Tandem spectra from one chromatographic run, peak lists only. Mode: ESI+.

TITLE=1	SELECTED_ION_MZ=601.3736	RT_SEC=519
peak	m/z (Th)	Relative intensity (%)
1	267.1238	100
2	323.1834	89
3	163.1145	23
4	415.1642	23
5	149.0603	22
6	268.1267	22
7	107.0548	21
8	230.9135	16
9	83.0556	15
10	301.1537	15
11	389.2831	14
12	527.2919	14
13	103.0659	14
14	223.0970	14
15	268.1729	14
16	319.2592	13
17	119.0725	13
18	199.8730	13
19	321.2416	13
20	328.2292	13
21	343.2195	12
22	241.2514	12
$$$$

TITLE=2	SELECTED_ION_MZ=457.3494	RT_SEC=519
peak	m/z (Th)	Relative intensity (%)
1	457.3498	100
2	343.2275	6
3	260.1063	4
4	159.1413	4
5	158.0749	4
6	133.0743	4
7	176.1163	4
8	455.2526	4
9	331.1274	4
10	291.0905	3
11	283.2655	3
12	177.1678	3
13	97.1109	3
14	149.0409	3
15	313.1723	3
16	140.1151	3
17	261.8853	3
18	377.3488	3
19	138.1316	3
20	95.0903	3
21	409.2864	3
22	339.1733	3
$$$$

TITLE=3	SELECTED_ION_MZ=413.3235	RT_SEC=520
peak	m/z (Th)	Relative intensity (%)
1	413.3229	100
2	109.1089	11
3	117.0897	6
4	167.0764	6
5	127.0783	6
6	83.0556	5
7	97.0717	5
8	373.1015	5
9	102.0574	5
10	227.1291	5
11	164.9354	5
12	256.2065	5
13	114.1000	5
14	120.0592	5
15	269.8583	5
16	311.3000	5
17	275.1215	5
18	256.1079	4
19	312.2828	4
20	315.2793	4
21	207.1261	4
22	108.1022	4
$$$$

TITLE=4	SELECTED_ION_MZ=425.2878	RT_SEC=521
peak	m/z (Th)	Relative intensity (%)
1	425.2870	100
2	324.3241	9
3	123.1211	4
4	149.0239	4
5	176.0740	4
6	255.1608	4
7	361.3503	4
8	109.1027	3
9	211.1747	3
10	325.3292	3
11	335.3000	3
12	378.0053	3
13	153.0619	3
14	164.9379	3
15	304.8490	3
16	120.9670	3
17	193.1632	3
18	237.1196	3
19	240.8747	3
20	301.1467	3
21	281.0949	3
22	343.1347	3
$$$$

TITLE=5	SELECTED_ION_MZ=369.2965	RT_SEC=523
peak	m/z (Th)	Relative intensity (%)
1	369.2942	100
2	324.3213	18
3	107.0957	16
4	268.2652	15
5	327.2289	14
6	149.0986	13
7	326.2108	12
8	109.1065	12
9	135.1224	12
10	325.1704	11
11	125.1004	11
12	111.0166	11
13	162.0729	11
14	260.1342	11
15	163.1477	10
16	95.0900	10
17	165.1289	10
18	191.0000	10
19	91.0613	10
20	124.0887	10
21	229.1640	10
22	241.1919	10
$$$$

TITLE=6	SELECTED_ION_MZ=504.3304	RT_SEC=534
peak	m/z (Th)	Relative intensity (%)
1	504.3253	100
2	236.1295	44
3	444.3096	35
4	392.2025	24
5	332.1843	20
6	162.1312	19
7	190.1255	19
8	442.3068	18
9	388.2473	18
10	237.1404	16
11	276.1172	13
12	181.1224	13
13	445.3106	12
14	306.1838	11
15	119.0164	10
16	333.1827	9
17	330.1665	9
18	254.1401	9
19	216.0983	9
20	122.0716	8
21	325.2402	8
22	167.1076	8
$$$$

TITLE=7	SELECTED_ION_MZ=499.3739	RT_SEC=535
peak	m/z (Th)	Relative intensity (%)
1	236.1294	100
2	190.1247	25
3	254.1395	22
4	252.1239	19
5	107.0530	17
6	209.1323	12
7	208.1463	11
8	182.1341	11
9	347.1756	11
10	219.1307	11
11	199.1097	10
12	180.9065	10
13	191.1277	10
14	208.0832	10
15	193.0503	10
16	189.1134	9
17	236.0988	9
18	237.1312	9
19	442.2921	9
20	357.3192	9
21	399.2037	9
22	445.3323	9
$$$$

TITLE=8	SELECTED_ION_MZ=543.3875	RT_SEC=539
peak	m/z (Th)	Relative intensity (%)
1	543.3840	100
2	155.1074	15
3	285.2662	15
4	179.0751	13
5	137.1312	12
6	266.8918	12
7	181.0489	12
8	213.0671	12
9	282.2192	12
10	287.1562	11
11	90.9800	11
12	119.0920	11
13	123.0440	11
14	113.0641	11
15	485.1980	11
16	261.8852	10
17	345.1629	10
18	254.2154	10
19	393.2124	10
20	377.2946	10
21	363.2687	10
22	524.5083	9
$$$$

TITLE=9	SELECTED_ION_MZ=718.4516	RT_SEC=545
peak	m/z (Th)	Relative intensity (%)
1	718.4489	100
2	716.4444	23
3	377.2951	20
4	715.4318	18
5	307.1583	18
6	659.4378	17
7	619.5507	17
8	134.0944	16
9	405.1551	16
10	231.1463	16
11	343.2493	16
12	256.2164	15
13	279.2155	15
14	643.3364	15
15	653.2514	15
16	363.2881	14
17	468.3153	14
18	293.1746	14
19	649.4009	14
20	228.2121	14
21	622.4486	14
22	371.1541	14
$$$$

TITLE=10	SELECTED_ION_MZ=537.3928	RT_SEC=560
peak	m/z (Th)	Relative intensity (%)
1	537.3974	100
2	236.1277	47
3	535.3155	45
4	167.0755	25
5	193.0525	24
6	147.0502	23
7	165.0527	20
8	478.3127	16
9	477.3157	15
10	177.1199	15
11	272.1471	14
12	221.1385	14
13	494.3637	14
14	139.0768	14
15	237.1267	13
16	282.2830	13
17	164.0276	13
18	261.1039	13
19	314.7498	13
20	111.0462	13
21	149.0612	13
22	164.9505	12
$$$$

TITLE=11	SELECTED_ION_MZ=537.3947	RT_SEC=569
peak	m/z (Th)	Relative intensity (%)
1	537.3948	100
2	283.2834	9
3	122.1154	8
4	475.3070	8
5	271.2057	7
6	191.1492	6
7	269.9893	6
8	465.2274	6
9	236.1627	6
10	282.2791	6
11	248.1325	6
12	358.1347	6
13	204.2442	6
14	233.1239	6
15	240.1105	6
16	301.1505	6
17	111.1302	6
18	126.1012	6
19	153.1014	6
20	250.8705	6
21	296.3028	6
22	165.0556	5
$$$$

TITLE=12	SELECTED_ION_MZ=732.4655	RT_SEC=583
peak	m/z (Th)	Relative intensity (%)
1	732.4691	100
2	672.4436	21
3	288.1584	17
4	306.1694	11
5	307.1714	11
6	563.3756	10
7	110.0744	9
8	260.1640	9
9	537.3941	9
10	730.4495	9
11	499.3460	8
12	538.3873	8
13	184.0772	8
14	346.1717	8
15	308.1772	7
16	329.1479	7
17	568.2032	7
18	206.1146	7
19	288.9678	7
20	318.1686	7
21	174.1275	7
22	431.1623	7
$$$$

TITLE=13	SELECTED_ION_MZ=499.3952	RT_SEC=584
peak	m/z (Th)	Relative intensity (%)
1	499.3965	100
2	265.1798	12
3	277.1893	12
4	327.1890	12
5	130.1689	11
6	454.2560	10
7	365.1844	10
8	452.2416	10
9	145.1044	10
10	189.1124	10
11	233.2268	9
12	434.2926	9
13	301.1362	9
14	195.1351	9
15	95.0553	9
16	205.0829	9
17	359.1544	9
18	151.0764	8
19	210.1120	8
20	129.0781	8
21	191.1764	8
22	263.1702	8
$$$$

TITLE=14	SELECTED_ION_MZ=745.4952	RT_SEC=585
peak	m/z (Th)	Relative intensity (%)
1	745.4972	100
2	685.4697	25
3	491.3499	24
4	537.3965	21
5	686.4797	21
6	709.3871	21
7	709.3727	18
8	663.4899	17
9	233.0657	15
10	67.9716	13
11	633.3708	13
12	351.1300	13
13	108.0938	12
14	233.1597	12
15	303.2264	12
16	124.0955	12
17	275.1409	12
18	162.1035	11
19	213.1219	11
20	664.6335	11
21	295.1057	11
22	447.1573	11
$$$$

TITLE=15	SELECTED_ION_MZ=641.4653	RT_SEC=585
peak	m/z (Th)	Relative intensity (%)
1	280.1531	100
2	477.3169	60
3	234.1507	44
4	639.4395	30
5	262.1454	26
6	177.1145	26
7	279.1355	26
8	281.1538	22
9	207.1418	22
10	278.1375	22
11	320.1464	19
12	623.4887	18
13	478.3222	17
14	283.3051	16
15	183.8248	16
16	332.2599	16
17	62.9678	15
18	308.1441	15
19	371.2219	15
20	86.0085	14
21	532.2800	14
22	123.0504	14
$$$$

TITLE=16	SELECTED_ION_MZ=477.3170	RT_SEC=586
peak	m/z (Th)	Relative intensity (%)
1	477.3189	100
2	365.1960	47
3	153.0567	42
4	474.2691	18
5	348.2899	16
6	171.0667	15
7	323.1952	15
8	311.2914	15
9	123.0834	15
10	251.0461	15
11	235.0545	14
12	321.2078	14
13	126.0874	14
14	192.0511	14
15	305.1531	14
16	319.1874	14
17	106.0698	13
18	117.1002	13
19	443.1603	13
20	475.3506	13
21	165.1649	13
22	475.3116	13
$$$$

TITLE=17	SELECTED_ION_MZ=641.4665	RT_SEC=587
peak	m/z (Th)	Relative intensity (%)
1	280.1553	100
2	477.3183	91
3	216.1378	55
4	281.1426	53
5	298.1609	53
6	584.3881	51
7	639.4305	51
8	278.1387	41
9	189.1313	38
10	262.1450	37
11	478.3208	36
12	232.1410	32
13	234.1483	32
14	260.1270	27
15	527.3046	27
16	111.1257	25
17	532.2889	25
18	584.2972	25
19	472.2648	24
20	251.1330	24
21	312.1675	23
22	477.1522	23
$$$$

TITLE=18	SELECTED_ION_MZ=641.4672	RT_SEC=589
peak	m/z (Th)	Relative intensity (%)
1	280.1571	100
2	477.3156	83
3	298.1655	77
4	262.1454	60
5	234.1497	38
6	253.1422	35
7	278.1422	29
8	586.3998	26
9	216.1380	21
10	235.1458	20
11	478.3159	20
12	281.1517	17
13	410.2895	17
14	532.3027	15
15	244.1336	15
16	143.0169	15
17	639.4263	14
18	260.1281	14
19	474.2596	13
20	157.1664	13
21	214.1013	13
22	174.1364	12
$$$$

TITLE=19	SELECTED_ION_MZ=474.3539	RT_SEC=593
peak	m/z (Th)	Relative intensity (%)
1	474.3546	100
2	362.2289	37
3	363.2297	14
4	365.1883	13
5	171.0708	9
6	232.1032	9
7	471.3808	8
8	153.0589	8
9	251.1060	7
10	211.2600	6
11	472.3486	6
12	131.0729	5
13	421.1982	5
14	197.0806	5
15	400.3668	5
16	83.0935	5
17	135.0468	5
18	169.0860	5
19	417.3003	5
20	132.1675	5
21	312.1629	5
22	154.0593	5
$$$$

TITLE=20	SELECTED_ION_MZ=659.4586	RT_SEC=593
peak	m/z (Th)	Relative intensity (%)
1	659.4595	100
2	465.3274	15
3	547.3325	14
4	577.4634	12
5	599.4338	11
6	600.4366	11
7	334.1204	10
8	333.1382	8
9	548.3348	8
10	269.1498	7
11	353.2075	6
12	445.2666	6
13	487.3112	6
14	444.3218	6
15	99.0477	5
16	223.1492	5
17	417.2717	5
18	467.3569	4
19	578.4559	4
20	334.1458	4
21	336.2721	4
22	382.2781	4
$$$$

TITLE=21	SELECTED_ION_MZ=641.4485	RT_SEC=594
peak	m/z (Th)	Relative intensity (%)
1	477.3166	100
2	478.3205	61
3	641.4466	57
4	244.1389	19
5	280.1544	19
6	639.3996	18
7	278.1386	18
8	290.1716	17
9	317.1924	16
10	479.3266	16
11	302.2087	15
12	638.4857	14
13	335.1979	14
14	526.3592	14
15	465.3247	13
16	296.1487	12
17	171.0693	12
18	413.2693	12
19	585.3790	11
20	252.1623	10
21	477.3882	10
22	294.1756	10
$$$$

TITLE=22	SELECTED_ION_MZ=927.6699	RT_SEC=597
peak	m/z (Th)	Relative intensity (%)
1	537.3940	100
2	538.3984	31
3	539.4012	12
4	413.2676	9
5	414.2651	8
6	247.7283	8
7	415.2634	7
8	155.1072	6
9	173.1190	6
10	537.2816	6
11	393.3422	6
12	538.4482	6
13	124.0912	5
14	297.1411	5
15	358.7851	5
16	536.8671	5
17	910.6608	5
18	536.8348	5
19	885.5460	5
20	683.0810	4
21	541.3903	4
22	682.4681	4
$$$$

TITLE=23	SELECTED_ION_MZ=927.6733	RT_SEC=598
peak	m/z (Th)	Relative intensity (%)
1	537.3948	100
2	538.4030	22
3	413.2695	13
4	539.3969	8
5	540.3940	5
6	303.1374	4
7	370.9589	4
$$$$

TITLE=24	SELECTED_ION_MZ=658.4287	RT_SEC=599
peak	m/z (Th)	Relative intensity (%)
1	658.4310	100
2	328.1789	20
3	292.1531	19
4	655.4630	15
5	465.3290	14
6	547.3257	13
7	596.4313	13
8	171.1062	13
9	444.3508	13
10	205.1116	12
11	267.1584	12
12	598.4077	12
13	265.1769	12
14	339.1442	12
15	398.2189	12
16	265.0669	12
17	142.9552	11
18	274.1461	11
19	246.1517	11
20	547.3649	11
21	600.5065	11
22	380.2777	11
$$$$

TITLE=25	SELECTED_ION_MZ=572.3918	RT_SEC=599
peak	m/z (Th)	Relative intensity (%)
1	572.3908	100
2	569.4378	32
3	460.2659	23
4	248.1283	22
5	220.1349	22
6	569.4903	18
7	202.1254	17
8	457.3015	17
9	400.2462	17
10	570.4312	17
11	388.2477	16
12	261.0755	13
13	116.9694	12
14	119.0878	12
15	219.1364	12
16	407.2422	12
17	323.2247	12
18	193.0473	12
19	462.2736	12
20	497.5759	12
21	155.0283	11
22	304.2284	11
$$$$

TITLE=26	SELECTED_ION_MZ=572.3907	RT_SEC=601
peak	m/z (Th)	Relative intensity (%)
1	572.3895	100
2	460.2646	49
3	266.1378	35
4	400.2427	24
5	248.1302	21
6	461.2682	21
7	161.0980	19
8	348.1393	18
9	161.0627	17
10	512.3694	17
11	109.1068	16
12	513.3690	14
13	448.0956	14
14	399.2304	13
15	203.1326	13
16	113.0640	12
17	283.2820	12
18	318.1887	12
19	237.1531	12
20	133.0856	12
21	175.1115	12
22	312.2932	11
$$$$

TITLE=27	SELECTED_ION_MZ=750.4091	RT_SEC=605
peak	m/z (Th)	Relative intensity (%)
1	709.3809	100
2	711.3834	48
3	710.3834	36
4	712.3799	15
5	184.0779	7
6	709.5129	7
7	131.0346	7
8	746.4691	6
9	111.1281	5
10	464.2719	5
11	394.7439	5
12	309.0041	5
13	339.3970	5
14	424.3508	5
15	361.1091	5
16	164.0994	5
17	439.0870	5
18	261.1688	5
19	177.1203	5
20	359.1438	5
21	453.1687	5
22	536.9927	5
$$$$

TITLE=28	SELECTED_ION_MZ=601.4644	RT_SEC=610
peak	m/z (Th)	Relative intensity (%)
1	601.4633	100
2	421.2577	11
3	329.2056	8
4	220.1141	8
5	141.1616	8
6	312.3285	8
7	439.0196	8
8	123.1189	8
9	290.0738	7
10	150.1373	7
11	197.0139	7
12	120.9954	7
13	89.0640	7
14	146.9154	7
15	153.1062	7
16	193.1272	7
17	253.0725	7
18	312.2406	7
19	384.1830	7
20	293.2547	6
21	596.9745	6
22	209.1450	6
$$$$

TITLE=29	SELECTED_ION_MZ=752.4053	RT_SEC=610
peak	m/z (Th)	Relative intensity (%)
1	709.3804	100
2	711.3809	75
3	710.3810	35
4	712.3835	32
5	711.4911	11
6	693.3494	10
7	713.3993	9
8	320.9091	8
9	345.2108	8
10	310.1787	7
11	361.2369	7
12	334.8925	7
13	749.5057	7
14	348.1644	7
15	708.7705	7
16	711.1222	7
17	451.2319	7
18	584.3462	7
19	714.9546	7
20	286.1028	6
21	327.8977	6
22	446.8175	6
$$$$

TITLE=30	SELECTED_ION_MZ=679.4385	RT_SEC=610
peak	m/z (Th)	Relative intensity (%)
1	679.4380	100
2	677.4205	46
3	221.0795	28
4	465.3371	28
5	567.3087	25
6	239.0942	23
7	195.1035	21
8	353.2066	21
9	423.2830	20
10	477.3261	20
11	537.3834	19
12	283.1601	18
13	538.3931	17
14	177.1147	17
15	193.0856	17
16	220.1053	17
17	281.1449	17
18	617.4025	16
19	509.2963	16
20	347.0303	15
21	619.4139	15
22	385.1187	15
$$$$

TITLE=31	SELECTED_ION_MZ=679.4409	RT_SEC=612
peak	m/z (Th)	Relative intensity (%)
1	679.4470	100
2	677.4311	54
3	239.0928	50
4	577.4627	39
5	237.0719	31
6	221.0840	23
7	257.1032	20
8	270.1561	20
9	619.4158	20
10	94.8696	18
11	477.3166	18
12	567.3319	16
13	195.0606	16
14	226.9528	15
15	223.1775	15
16	466.3260	15
17	240.0953	15
18	151.0792	15
19	329.1450	15
20	450.3044	15
21	608.4074	15
22	205.0890	15
$$$$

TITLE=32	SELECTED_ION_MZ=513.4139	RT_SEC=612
peak	m/z (Th)	Relative intensity (%)
1	513.4127	100
2	511.4061	6
3	473.3492	5
4	125.1344	5
5	426.8853	5
6	428.2664	5
7	448.8839	5
8	166.0967	4
9	283.2708	4
10	303.1928	4
11	473.2800	4
12	147.0531	4
13	358.0861	4
14	401.3671	4
15	203.0473	4
16	256.2628	4
17	301.1127	4
18	124.1026	4
19	347.1792	4
20	375.3133	4
21	321.1841	4
22	379.1660	4
$$$$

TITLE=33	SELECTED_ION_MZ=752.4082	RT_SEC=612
peak	m/z (Th)	Relative intensity (%)
1	709.3788	100
2	711.3812	84
3	710.3823	40
4	712.3873	32
5	251.1226	13
6	750.3978	12
7	713.4140	10
8	467.8339	9
9	108.0879	8
10	749.5348	8
11	210.0001	8
12	499.7292	8
13	123.0861	8
14	96.9289	7
15	135.1184	7
16	367.3222	7
17	694.1048	7
18	361.1810	7
19	585.2896	7
20	604.4299	7
21	293.0954	7
22	306.1699	7
$$$$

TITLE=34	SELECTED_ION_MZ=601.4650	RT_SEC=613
peak	m/z (Th)	Relative intensity (%)
1	601.4634	100
2	553.4186	23
3	461.3684	16
4	367.2926	14
5	164.9255	14
6	434.3598	14
7	130.1624	13
8	483.3878	13
9	153.0942	13
10	311.1497	13
11	599.4458	13
12	175.0025	12
13	287.1466	12
14	307.1689	12
15	164.9893	12
16	211.1337	12
17	343.1317	12
18	428.9455	12
19	207.2009	12
20	124.0937	11
21	166.0993	11
22	174.0886	11
$$$$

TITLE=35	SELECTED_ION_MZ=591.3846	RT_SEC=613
peak	m/z (Th)	Relative intensity (%)
1	591.3826	100
2	213.0753	51
3	589.3884	50
4	481.2702	36
5	229.0793	33
6	479.2668	31
7	193.0505	29
8	149.0616	28
9	165.0635	25
10	262.1314	25
11	419.2350	24
12	286.1337	24
13	589.4250	23
14	211.0616	22
15	285.1306	22
16	219.1858	20
17	532.3747	20
18	262.1115	18
19	589.2830	17
20	311.1523	17
21	538.5840	16
22	123.0826	16
$$$$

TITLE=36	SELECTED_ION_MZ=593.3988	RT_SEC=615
peak	m/z (Th)	Relative intensity (%)
1	593.3989	100
2	481.2750	37
3	591.3831	36
4	213.0784	22
5	211.0643	19
6	193.0552	10
7	531.3646	9
8	421.2617	8
9	229.0703	8
10	534.3870	8
11	269.1348	7
12	536.4288	7
13	420.2397	7
14	81.9235	7
15	566.9328	7
16	165.0856	7
17	531.4818	7
18	535.3218	7
19	551.9116	7
20	533.3118	7
21	225.1169	7
22	293.2030	7
$$$$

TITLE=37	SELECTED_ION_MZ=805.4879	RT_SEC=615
peak	m/z (Th)	Relative intensity (%)
1	415.1755	100
2	471.2372	96
3	527.2987	87
4	416.1721	56
5	472.2377	42
6	528.2989	42
7	563.2265	32
8	619.2870	29
9	675.3560	26
10	564.2305	24
11	581.2325	24
12	267.1272	21
13	732.4114	20
14	529.2523	19
15	583.3607	18
16	163.1123	18
17	696.5024	17
18	738.4985	15
19	637.3058	15
20	100.0670	15
21	203.1314	14
22	417.3028	13
$$$$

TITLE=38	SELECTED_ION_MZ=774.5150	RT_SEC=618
peak	m/z (Th)	Relative intensity (%)
1	774.5146	100
2	772.5123	14
3	714.4958	9
4	400.9812	9
5	465.3052	7
6	599.4022	7
7	696.4933	6
8	772.5848	6
9	332.1453	6
10	593.4117	6
11	607.2926	6
12	260.0988	6
13	377.1488	6
14	542.3361	6
15	714.8184	6
16	316.1949	5
17	474.7258	5
18	663.3948	5
19	227.0548	5
20	216.1017	5
21	261.1594	5
22	273.1179	5
$$$$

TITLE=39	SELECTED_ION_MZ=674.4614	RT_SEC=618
peak	m/z (Th)	Relative intensity (%)
1	674.4574	100
2	421.2521	31
3	391.2884	27
4	392.2928	27
5	418.3003	22
6	294.1332	21
7	264.2717	17
8	481.3291	16
9	195.1051	16
10	335.2186	16
11	182.1315	15
12	505.3800	15
13	123.0862	15
14	136.0884	15
15	313.7290	14
16	529.3922	14
17	350.2492	14
18	62.9681	14
19	215.1298	14
20	257.1034	13
21	169.0499	13
22	238.0863	13
$$$$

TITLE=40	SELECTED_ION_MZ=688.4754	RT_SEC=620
peak	m/z (Th)	Relative intensity (%)
1	688.4705	100
2	308.1475	31
3	686.4478	28
4	685.4344	28
5	576.3547	23
6	685.5620	23
7	190.9043	20
8	631.4261	20
9	628.4563	19
10	610.4664	18
11	216.1857	15
12	233.1690	15
13	360.9836	14
14	325.2034	14
15	349.2555	14
16	205.0998	14
17	224.1014	14
18	85.0674	13
19	382.7931	13
20	274.0146	13
21	573.3984	13
22	402.2506	12
$$$$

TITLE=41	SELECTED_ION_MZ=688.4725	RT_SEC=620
peak	m/z (Th)	Relative intensity (%)
1	688.4705	100
2	686.4473	34
3	685.4361	33
4	251.0901	17
5	308.1455	16
6	520.2999	14
7	576.3505	14
8	574.3383	12
9	516.3221	11
10	251.1416	10
11	577.3473	10
12	631.3991	10
13	166.1008	10
14	325.1613	9
15	399.2092	9
16	686.5590	8
17	288.1327	8
18	319.2258	8
19	420.2594	8
20	418.2650	8
21	686.0070	8
22	629.4626	8
$$$$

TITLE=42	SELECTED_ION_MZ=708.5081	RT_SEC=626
peak	m/z (Th)	Relative intensity (%)
1	607.3884	100
2	663.4481	52
3	551.3245	33
4	552.3311	30
5	90.9817	29
6	608.3892	24
7	308.1492	20
8	706.4712	19
9	609.3944	17
10	663.5469	14
11	123.1230	13
12	535.0483	12
13	439.1601	12
14	306.8993	12
15	290.1408	12
16	333.1985	12
17	651.5224	12
18	245.0538	11
19	299.0934	11
20	373.1619	11
21	191.9049	11
22	371.1525	11
$$$$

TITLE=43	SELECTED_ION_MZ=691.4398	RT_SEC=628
peak	m/z (Th)	Relative intensity (%)
1	688.4732	100
2	689.4783	60
3	251.0933	23
4	628.4536	21
5	308.1452	18
6	691.4385	15
7	629.4527	10
8	632.4440	9
9	576.3450	9
10	630.4659	9
11	262.1496	7
12	610.4683	7
13	516.3344	6
14	631.4581	6
15	309.1586	5
16	450.3577	5
17	280.1603	5
18	222.0053	5
19	225.1320	5
20	269.1018	5
21	517.3265	5
22	252.0907	5
$$$$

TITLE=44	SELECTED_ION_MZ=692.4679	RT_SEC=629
peak	m/z (Th)	Relative intensity (%)
1	689.4803	100
2	690.4778	53
3	692.4750	49
4	688.4714	39
5	251.0922	29
6	308.1460	23
7	577.3484	19
8	345.1624	18
9	632.4436	18
10	630.4601	15
11	517.3371	13
12	435.2786	13
13	558.2533	13
14	610.4704	12
15	267.0051	12
16	174.1247	12
17	190.9014	11
18	203.0580	11
19	325.1581	11
20	383.1702	11
21	141.8685	11
22	400.2476	11
$$$$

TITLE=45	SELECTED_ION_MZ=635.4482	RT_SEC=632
peak	m/z (Th)	Relative intensity (%)
1	635.4488	100
2	633.4302	48
3	523.3167	44
4	409.1775	23
5	482.5479	21
6	505.3070	21
7	375.3047	18
8	109.1047	17
9	211.1014	17
10	409.2538	17
11	291.1988	16
12	336.2287	16
13	221.0795	16
14	528.7961	16
15	619.5397	16
16	632.4338	16
17	165.0859	15
18	283.2585	15
19	287.3042	15
20	196.8660	15
21	221.0588	15
22	349.2296	15
$$$$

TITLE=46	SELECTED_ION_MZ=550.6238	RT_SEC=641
peak	m/z (Th)	Relative intensity (%)
1	550.6268	100
2	213.1657	16
3	284.8116	15
4	93.9520	15
5	359.2449	14
6	419.2389	14
7	230.0412	14
8	297.3299	14
9	483.4044	13
10	490.4313	13
11	382.1870	13
12	315.1982	13
13	493.3410	13
14	507.3693	13
15	324.0254	13
16	489.4633	13
17	229.0745	13
18	385.1738	13
19	469.2013	13
20	547.4464	12
21	213.0339	12
22	217.1310	12
$$$$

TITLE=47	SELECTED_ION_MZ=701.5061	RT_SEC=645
peak	m/z (Th)	Relative intensity (%)
1	701.5052	100
2	459.3195	17
3	554.2175	16
4	590.3875	16
5	643.4968	14
6	698.4517	14
7	699.5688	14
8	157.1250	13
9	258.8317	13
10	88.0558	13
11	360.7610	13
12	107.9741	12
13	301.0466	12
14	508.2965	12
15	318.1270	12
16	390.2812	12
17	139.1473	11
18	204.9434	11
19	212.1975	11
20	153.1209	11
21	197.1116	11
22	562.3146	11
$$$$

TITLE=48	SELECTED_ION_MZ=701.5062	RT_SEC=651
peak	m/z (Th)	Relative intensity (%)
1	701.5057	100
2	157.1266	37
3	437.9874	24
4	307.1509	21
5	206.1364	20
6	299.7857	19
7	514.6669	19
8	355.2287	18
9	115.0809	17
10	233.9621	17
11	217.1955	17
12	293.1663	17
13	397.1364	17
14	569.2985	17
15	437.1807	17
16	91.9819	16
17	117.0725	16
18	338.0721	16
19	663.9225	16
20	531.1166	16
21	213.0265	16
22	437.7628	16
$$$$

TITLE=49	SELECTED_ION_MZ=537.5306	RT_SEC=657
peak	m/z (Th)	Relative intensity (%)
1	282.2792	100
2	281.2967	22
3	299.3044	20
4	535.3281	19
5	535.4626	19
6	145.1036	14
7	226.2838	13
8	256.2687	13
9	135.0157	12
10	264.0919	12
11	307.2293	12
12	283.2853	11
13	381.7986	11
14	445.1233	11
15	363.7934	11
16	373.1839	11
17	124.1194	10
18	205.0476	10
19	371.1539	10
20	491.3313	10
21	307.1108	10
22	284.3004	10
$$$$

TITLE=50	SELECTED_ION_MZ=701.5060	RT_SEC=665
peak	m/z (Th)	Relative intensity (%)
1	701.5048	100
2	589.3821	13
3	487.3043	13
4	371.2292	11
5	698.4763	11
6	242.9363	11
7	196.8629	10
8	205.0881	10
9	203.1343	10
10	242.8557	9
11	541.8289	9
12	350.9956	9
13	567.3683	9
14	666.9359	9
15	367.0320	9
16	259.1702	9
17	213.1072	8
18	645.3644	8
19	550.4088	8
20	136.0599	8
21	333.8775	8
22	356.2062	8
$$$$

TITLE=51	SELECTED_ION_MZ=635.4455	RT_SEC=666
peak	m/z (Th)	Relative intensity (%)
1	635.4460	100
2	633.4254	31
3	523.3285	18
4	633.5261	14
5	521.3018	14
6	297.1538	10
7	321.1750	9
8	211.0948	9
9	343.2216	9
10	303.1495	9
11	632.5234	8
12	184.0750	8
13	185.1310	8
14	266.8257	8
15	320.2174	8
16	181.1766	8
17	223.0603	8
18	299.0380	8
19	449.3531	7
20	243.9469	7
21	161.0444	7
22	178.9893	7
$$$$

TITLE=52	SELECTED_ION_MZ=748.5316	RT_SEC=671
peak	m/z (Th)	Relative intensity (%)
1	748.5325	100
2	745.5562	33
3	195.9301	21
4	688.5032	21
5	690.5151	21
6	709.4056	19
7	533.2581	18
8	745.6047	18
9	228.2028	18
10	274.1333	16
11	689.5182	16
12	249.0411	16
13	373.2436	16
14	263.0736	16
15	255.1195	15
16	745.4190	15
17	109.1110	15
18	507.9112	15
19	291.2329	14
20	576.0391	14
21	274.9402	14
22	341.1161	14
$$$$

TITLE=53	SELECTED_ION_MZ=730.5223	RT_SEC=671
peak	m/z (Th)	Relative intensity (%)
1	730.5214	100
2	686.4354	36
3	687.4458	27
4	157.1241	20
5	389.2061	19
6	728.4992	19
7	239.0925	15
8	315.1170	15
9	685.4305	14
10	449.1948	13
11	192.8953	13
12	359.1206	13
13	424.3256	13
14	211.0697	13
15	283.1316	13
16	167.0764	12
17	274.1464	12
18	655.6609	12
19	621.4018	12
20	307.1196	12
21	525.1914	12
22	688.4402	12
$$$$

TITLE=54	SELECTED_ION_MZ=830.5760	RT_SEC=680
peak	m/z (Th)	Relative intensity (%)
1	830.5791	100
2	221.0086	18
3	355.0038	18
4	371.2224	15
5	189.1288	15
6	356.0700	15
7	596.3287	15
8	828.5586	15
9	334.1615	15
10	334.1980	14
11	97.0697	14
12	306.2005	14
13	131.0390	13
14	574.9611	13
15	770.5584	13
16	145.0876	13
17	173.1558	13
18	198.9942	13
19	88.0502	12
20	770.3183	12
21	87.0497	12
22	312.0018	12
$$$$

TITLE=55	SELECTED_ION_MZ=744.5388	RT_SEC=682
peak	m/z (Th)	Relative intensity (%)
1	744.5367	100
2	742.5206	36
3	87.0515	19
4	253.9270	18
5	525.8521	17
6	178.0683	16
7	438.2919	16
8	176.9772	15
9	137.0613	15
10	575.3651	15
11	147.0070	15
12	288.9813	15
13	438.7822	15
14	664.5165	15
15	286.8631	15
16	207.1604	14
17	391.9835	14
18	306.1344	14
19	695.9532	14
20	301.8990	13
21	150.9323	13
22	157.1265	13
$$$$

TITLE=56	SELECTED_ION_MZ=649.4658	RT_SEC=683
peak	m/z (Th)	Relative intensity (%)
1	649.4656	100
2	647.4465	41
3	213.0760	35
4	537.3408	22
5	535.3204	15
6	425.2159	13
7	591.3825	11
8	536.3287	10
9	538.3519	8
10	589.4352	7
11	185.0781	6
12	196.0689	6
13	89.0642	6
14	181.0841	6
15	139.0749	6
16	153.1188	6
17	330.0040	6
18	229.0700	6
19	607.4149	6
20	185.1403	6
21	525.1561	5
22	195.0606	5
$$$$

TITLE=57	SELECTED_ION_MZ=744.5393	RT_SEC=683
peak	m/z (Th)	Relative intensity (%)
1	744.5345	100
2	742.5327	26
3	632.4158	17
4	251.0880	15
5	408.2984	15
6	87.0510	14
7	257.0796	14
8	712.5187	14
9	480.3466	14
10	572.3940	14
11	80.9517	13
12	387.2603	13
13	99.0876	13
14	101.0621	13
15	276.1187	13
16	530.8337	12
17	505.3485	12
18	135.0884	12
19	177.1178	12
20	496.3268	12
21	709.8469	12
22	273.1802	12
$$$$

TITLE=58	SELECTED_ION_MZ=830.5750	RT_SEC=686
peak	m/z (Th)	Relative intensity (%)
1	830.5764	100
2	534.4214	18
3	360.1884	18
4	202.1280	16
5	324.1837	14
6	241.0914	14
7	377.2686	14
8	339.1447	13
9	190.1093	13
10	322.9787	13
11	116.0641	13
12	327.1540	13
13	601.4285	13
14	659.4245	13
15	332.1562	13
16	495.2914	13
17	124.0916	12
18	320.9599	12
19	377.9987	12
20	459.1128	12
21	117.0943	12
22	256.8216	12
$$$$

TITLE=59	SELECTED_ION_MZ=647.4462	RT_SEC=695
peak	m/z (Th)	Relative intensity (%)
1	647.4462	100
2	535.3164	34
3	211.0631	29
4	56.0824	16
5	159.0382	16
6	183.0655	14
7	427.4261	14
8	536.3878	14
9	343.0678	13
10	537.3596	13
11	315.1885	13
12	363.1723	13
13	167.0684	13
14	322.9845	12
15	350.1510	12
16	586.5193	12
17	588.4314	12
18	325.1960	12
19	326.2040	12
20	363.0370	12
21	177.1118	12
22	385.1766	12
$$$$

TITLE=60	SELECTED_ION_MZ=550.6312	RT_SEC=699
peak	m/z (Th)	Relative intensity (%)
1	550.6285	100
2	226.2084	16
3	255.0540	16
4	296.0336	15
5	193.2055	15
6	165.1660	15
7	347.1505	15
8	385.1759	14
9	151.0894	14
10	275.0931	14
11	298.3525	14
12	96.9244	14
13	369.8085	14
14	547.3470	13
15	229.1478	13
16	287.1676	13
17	413.3034	13
18	123.0445	12
19	124.0897	12
20	156.0900	12
21	415.2050	12
22	248.9890	12
$$$$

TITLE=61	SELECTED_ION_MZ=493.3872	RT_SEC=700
peak	m/z (Th)	Relative intensity (%)
1	493.3855	100
2	381.2611	88
3	269.1379	29
4	382.2627	19
5	223.1310	18
6	270.1366	17
7	95.0943	13
8	140.0824	10
9	324.1908	10
10	383.2672	10
11	417.8612	10
12	293.1023	10
13	176.0744	10
14	133.1295	10
15	288.0704	10
16	189.0487	9
17	86.1029	9
18	460.6643	9
19	137.0663	9
20	327.3408	9
21	181.0520	9
22	285.0117	9
$$$$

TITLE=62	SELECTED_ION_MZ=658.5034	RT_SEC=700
peak	m/z (Th)	Relative intensity (%)
1	658.5015	100
2	656.4852	62
3	546.3752	24
4	225.0760	19
5	544.3606	18
6	549.3370	13
7	547.3795	12
8	545.3612	10
9	546.4266	8
10	255.9049	8
11	614.5197	7
12	389.2484	7
13	388.2506	7
14	431.1180	7
15	338.1935	6
16	548.3707	6
17	233.1879	6
18	516.7942	6
19	216.9353	6
20	302.1002	6
21	432.2367	6
22	237.1078	6
$$$$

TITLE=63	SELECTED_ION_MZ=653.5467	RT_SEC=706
peak	m/z (Th)	Relative intensity (%)
1	264.1227	100
2	651.5327	31
3	282.1348	28
4	265.1307	27
5	192.1478	26
6	546.3709	25
7	225.0798	17
8	233.0775	15
9	218.1259	15
10	226.0902	13
11	536.3090	13
12	266.1357	13
13	651.4121	13
14	133.0670	13
15	206.8940	13
16	236.1275	13
17	262.1101	12
18	281.9314	12
19	544.3514	12
20	123.9427	12
21	483.2546	12
22	163.1156	12
$$$$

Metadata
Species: Mus musculus
Mass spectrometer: maXis
Run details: a blank or control run
This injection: extract: methanol-water (7:3); method: C18 reverse phase, ESI positive, maXis impact HD; material: duodenum tissue
Data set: GF vs. SPF Mouse Duodenum
Keywords: duodenum, bile acid, mice
